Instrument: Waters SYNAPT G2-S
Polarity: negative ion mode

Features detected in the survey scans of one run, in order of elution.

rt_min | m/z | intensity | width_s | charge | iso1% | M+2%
4.26 | 352.016 | 2.5e2 | 19 | - | - | -
4.28 | 311.054 | 1.8e3 | 6 | 1 | 21 | -
4.28 | 184.097 | 1.3e3 | 8 | - | - | -
4.28 | 252.032 | 9.9e2 | 23 | - | - | -
4.28 | 359.166 | 9.6e2 | 7 | - | - | -
4.28 | 403.192 | 8.4e2 | 5 | - | - | -
4.28 | 268.036 | 7.2e2 | 7 | - | - | -
4.28 | 428.193 | 6.7e2 | 8 | - | - | -
4.28 | 615.062 | 4.9e2 | 4 | - | - | -
4.28 | 311.147 | 3.4e2 | 11 | - | - | -
4.28 | 226.028 | 2.8e2 | 31 | - | - | -
4.30 | 903.279 | 4.5e3 | 4 | 1 | 42 | -
4.30 | 361.147 | 3.0e3 | 5 | - | - | -
4.30 | 171.102 | 2.2e3 | 4 | - | - | -
4.30 | 268.153 | 1.3e3 | 5 | - | - | -
4.30 | 604.235 | 1.0e3 | 6 | - | - | -
4.30 | 925.263 | 7.2e2 | 4 | - | - | -
4.30 | 339.202 | 4.9e2 | 4 | - | - | -
4.30 | 505.131 | 3.2e2 | 9 | - | - | -
4.30 | 315.178 | 3.1e2 | 35 | - | - | -
4.30 | 528.049 | 3.0e2 | 15 | - | - | -
4.30 | 259.108 | 2.8e2 | 7 | - | - | -
4.31 | 254.138 | 1.7e3 | 8 | - | - | -
4.31 | 515.138 | 1.2e3 | 5 | 1 | 24 | -
4.31 | 153.091 | 8.0e2 | 5 | - | - | -
4.31 | 469.139 | 7.9e2 | 5 | - | - | -
4.31 | 521.153 | 4.9e2 | 3 | - | - | -
4.31 | 487.109 | 3.3e2 | 8 | - | - | -
4.31 | 230.082 | 3.3e2 | 17 | - | - | -
4.31 | 325.036 | 2.7e2 | 15 | - | - | -
4.31 | 183.102 | 2.6e2 | 4 | - | - | -
4.33 | 137.024 | 2.4e3 | 10 | 1 | 8 | -
4.33 | 433.110 | 1.9e3 | 6 | - | - | -
4.33 | 387.161 | 1.3e3 | 4 | - | - | -
4.33 | 345.153 | 9.4e2 | 8 | - | - | -
4.33 | 270.058 | 6.1e2 | 5 | - | - | -
4.33 | 219.064 | 5.5e2 | 9 | - | - | -
4.33 | 236.081 | 4.8e2 | 15 | - | - | -
4.33 | 485.102 | 3.9e2 | 5 | - | - | -
4.33 | 314.058 | 3.5e2 | 13 | - | - | -
4.33 | 676.236 | 3.2e2 | 6 | - | - | -
4.33 | 252.084 | 2.6e2 | 7 | - | - | -
4.33 | 455.092 | 2.6e2 | 5 | - | - | -
4.35 | 345.116 | 4.3e3 | 5 | - | - | -
4.35 | 243.079 | 3.0e3 | 4 | - | - | -
4.35 | 277.127 | 2.5e3 | 5 | - | - | -
4.35 | 193.035 | 8.0e2 | 6 | - | - | -
4.35 | 209.091 | 6.5e2 | 5 | - | - | -
4.35 | 227.128 | 5.9e2 | 5 | - | - | -
4.35 | 277.164 | 4.2e2 | 7 | - | - | -
4.35 | 333.188 | 3.7e2 | 8 | - | - | -
4.35 | 196.098 | 3.4e2 | 6 | - | - | -
4.36 | 199.096 | 1.7e3 | 4 | - | - | -
4.36 | 284.148 | 1.6e3 | 6 | - | - | -
4.36 | 347.131 | 1.2e3 | 5 | - | - | -
4.36 | 292.114 | 8.7e2 | 4 | - | - | -
4.36 | 441.171 | 6.0e2 | 5 | - | - | -
4.36 | 407.188 | 4.5e2 | 3 | - | - | -
4.36 | 237.111 | 4.4e2 | 4 | - | - | -
4.36 | 239.127 | 4.0e2 | 4 | - | - | -
4.36 | 169.086 | 2.7e2 | 7 | - | - | -
4.36 | 696.172 | 2.5e2 | 28 | - | - | -
4.38 | 385.146 | 1.7e3 | 5 | 1 | 24 | -
4.38 | 155.107 | 1.1e3 | 5 | - | - | -
4.38 | 245.138 | 1.1e3 | 10 | - | - | -
4.38 | 485.160 | 1.1e3 | 5 | - | - | -
4.38 | 405.173 | 6.8e2 | 12 | 1 | 23 | -
4.38 | 223.060 | 6.0e2 | 7 | - | - | -
4.38 | 244.154 | 5.7e2 | 5 | - | - | -
4.38 | 231.159 | 4.9e2 | 5 | - | - | -
4.38 | 401.212 | 4.0e2 | 6 | - | - | -
4.38 | 280.117 | 3.8e2 | 9 | - | - | -
4.38 | 425.178 | 3.4e2 | 9 | - | - | -
4.38 | 638.135 | 3.4e2 | 14 | - | - | -
4.38 | 393.156 | 2.8e2 | 8 | - | - | -
4.40 | 321.153 | 4.6e3 | 6 | - | - | -
4.40 | 271.152 | 1.1e3 | 6 | - | - | -
4.40 | 186.113 | 6.4e2 | 6 | - | - | -
4.40 | 288.999 | 3.4e2 | 29 | - | - | -
4.40 | 253.144 | 2.9e2 | 21 | - | - | -
4.43 | 435.219 | 4.0e3 | 6 | 1 | 17 | -
4.43 | 306.136 | 1.1e3 | 6 | - | - | -
4.43 | 265.143 | 9.4e2 | 6 | - | - | -
4.43 | 529.127 | 8.9e2 | 6 | - | - | -
4.43 | 459.087 | 8.7e2 | 5 | 1 | 35 | -
4.43 | 409.203 | 7.4e2 | 8 | - | - | -
4.43 | 223.097 | 7.2e2 | 6 | - | - | -
4.43 | 325.162 | 4.3e2 | 7 | - | - | -
4.43 | 633.286 | 4.2e2 | 7 | - | - | -
4.43 | 273.075 | 3.0e2 | 11 | - | - | -
4.43 | 177.094 | 2.7e2 | 6 | - | - | -
4.44 | 254.102 | 2.2e3 | 6 | - | - | -
4.44 | 449.104 | 1.3e3 | 7 | 1 | 27 | -
4.44 | 373.147 | 9.3e2 | 9 | - | - | -
4.44 | 656.287 | 6.8e2 | 7 | - | - | -
4.44 | 337.036 | 5.7e2 | 9 | - | - | -
4.44 | 461.198 | 5.2e2 | 4 | - | - | -
4.44 | 256.154 | 4.3e2 | 7 | - | - | -
4.44 | 381.153 | 3.2e2 | 8 | - | - | -
4.44 | 441.175 | 3.2e2 | 7 | - | - | -
4.44 | 409.208 | 3.0e2 | 8 | - | - | -
4.44 | 283.153 | 2.8e2 | 14 | - | - | -
4.46 | 230.138 | 2.5e3 | 4 | - | - | -
4.46 | 185.118 | 1.8e3 | 6 | - | - | -
4.46 | 283.117 | 1.3e3 | 6 | - | - | -
4.46 | 194.045 | 1.0e3 | 5 | - | - | -
4.46 | 387.198 | 8.7e2 | 4 | - | - | -
4.46 | 174.955 | 8.3e2 | 13 | - | - | -
4.46 | 285.169 | 5.5e2 | 6 | - | - | -
4.46 | 425.142 | 5.0e2 | 10 | - | - | -
4.46 | 429.173 | 4.2e2 | 5 | - | - | -
4.46 | 225.112 | 3.8e2 | 4 | - | - | -
4.48 | 241.143 | 1.4e3 | 5 | - | - | -
4.48 | 237.123 | 1.1e3 | 5 | - | - | -
4.48 | 522.195 | 9.8e2 | 9 | 1 | 32 | -
4.48 | 347.119 | 7.4e2 | 4 | - | - | -
4.48 | 299.185 | 6.2e2 | 8 | - | - | -
4.48 | 188.986 | 5.2e2 | 35 | - | - | -
4.48 | 418.204 | 4.7e2 | 6 | - | - | -
4.48 | 224.092 | 4.6e2 | 4 | - | - | -
4.48 | 301.145 | 3.7e2 | 9 | - | - | -
4.48 | 288.125 | 2.9e2 | 8 | - | - | -
4.48 | 289.001 | 2.6e2 | 12 | - | - | -
4.48 | 371.131 | 2.5e2 | 11 | - | - | -
4.50 | 273.169 | 3.2e3 | 6 | 1 | 16 | -
4.50 | 212.001 | 1.4e3 | 31 | - | - | -
4.50 | 320.932 | 3.3e2 | 9 | - | - | -
4.50 | 183.102 | 2.5e2 | 11 | - | - | -
4.51 | 321.008 | 1.8e3 | 39 | 1 | 18 | -
4.51 | 380.171 | 1.6e3 | 13 | - | - | -
4.51 | 155.107 | 1.2e3 | 6 | - | - | -
4.51 | 427.193 | 8.4e2 | 10 | - | - | -
4.51 | 738.263 | 8.2e2 | 4 | - | - | -
4.51 | 349.163 | 4.1e2 | 8 | - | - | -
4.51 | 177.001 | 4.0e2 | 5 | - | - | -
4.51 | 449.198 | 3.4e2 | 10 | - | - | -
4.51 | 203.081 | 3.4e2 | 41 | - | - | -
4.51 | 374.165 | 3.2e2 | 9 | - | - | -
4.51 | 206.027 | 3.0e2 | 6 | - | - | -
4.53 | 198.113 | 3.0e3 | 5 | 1 | 14 | -
4.53 | 575.266 | 2.8e3 | 4 | - | - | -
4.53 | 387.162 | 2.5e3 | 6 | - | - | -
4.53 | 243.122 | 1.9e3 | 12 | 1 | 22 | -
4.53 | 398.110 | 1.6e3 | 5 | - | - | -
4.53 | 368.077 | 1.6e3 | 4 | - | - | -
4.53 | 716.282 | 1.4e3 | 3 | 1 | 25 | -
4.53 | 551.263 | 1.2e3 | 8 | - | - | -
4.53 | 234.973 | 1.1e3 | 15 | - | - | -
4.53 | 621.261 | 1.1e3 | 4 | - | - | -
4.53 | 206.153 | 8.6e2 | 4 | - | - | -
4.53 | 378.152 | 5.9e2 | 7 | - | - | -
4.53 | 268.718 | 4.5e2 | 4 | - | - | -
4.53 | 449.191 | 4.3e2 | 7 | - | - | -
4.53 | 404.128 | 4.0e2 | 4 | - | - | -
4.53 | 363.071 | 3.6e2 | 13 | - | - | -
4.53 | 224.164 | 3.5e2 | 5 | - | - | -
4.53 | 678.302 | 3.5e2 | 3 | - | - | -
4.53 | 299.147 | 2.9e2 | 13 | - | - | -
4.55 | 403.156 | 1.3e3 | 4 | - | - | -
4.55 | 433.110 | 1.3e3 | 5 | - | - | -
4.55 | 431.188 | 1.2e3 | 6 | - | - | -
4.55 | 231.123 | 1.1e3 | 10 | - | - | -
4.55 | 388.104 | 7.3e2 | 5 | - | - | -
4.55 | 637.131 | 6.4e2 | 25 | - | - | -
4.55 | 188.008 | 3.4e2 | 16 | - | - | -
4.55 | 691.178 | 3.3e2 | 15 | - | - | -
4.55 | 107.050 | 3.0e2 | 14 | - | - | -
4.55 | 352.103 | 2.6e2 | 9 | - | - | -
4.56 | 383.167 | 4.5e3 | 5 | 1 | 22 | -
4.56 | 473.067 | 3.0e3 | 6 | 1 | 25 | -
4.56 | 171.102 | 1.9e3 | 6 | - | - | -
4.56 | 267.121 | 1.0e3 | 6 | - | - | -
4.56 | 319.137 | 8.8e2 | 5 | - | - | -
4.56 | 373.183 | 8.5e2 | 7 | - | - | -
4.56 | 506.094 | 7.7e2 | 6 | - | - | -
4.56 | 212.092 | 5.3e2 | 4 | - | - | -
4.56 | 463.197 | 3.9e2 | 6 | - | - | -
4.56 | 265.117 | 3.7e2 | 7 | - | - | -
4.56 | 317.194 | 3.4e2 | 10 | - | - | -
4.56 | 549.024 | 3.0e2 | 24 | - | - | -
4.56 | 421.154 | 2.9e2 | 9 | - | - | -
4.56 | 404.165 | 2.8e2 | 10 | - | - | -
4.58 | 435.218 | 4.1e3 | 5 | 1 | 22 | -
4.58 | 505.093 | 3.5e3 | 5 | 1 | 9 | -
4.58 | 254.099 | 2.6e3 | 6 | - | - | -
4.58 | 142.123 | 2.5e3 | 5 | - | - | -
4.58 | 329.064 | 1.5e3 | 6 | - | - | -
4.58 | 365.015 | 1.3e3 | 31 | - | - | -
4.58 | 297.038 | 7.1e2 | 10 | - | - | -
4.58 | 289.163 | 4.5e2 | 8 | - | - | -
4.58 | 426.144 | 3.4e2 | 10 | - | - | -
4.58 | 306.061 | 3.3e2 | 5 | - | - | -
4.61 | 395.160 | 4.9e3 | 6 | 1 | 29 | -
4.61 | 316.069 | 1.7e3 | 6 | - | - | -
4.61 | 295.128 | 6.3e2 | 7 | - | - | -
4.61 | 695.166 | 6.1e2 | 32 | - | - | -
4.61 | 379.141 | 5.0e2 | 5 | - | - | -
4.61 | 270.065 | 3.3e2 | 5 | - | - | -
4.61 | 381.169 | 2.4e2 | 10 | - | - | -
4.63 | 254.138 | 2.7e3 | 6 | - | - | -
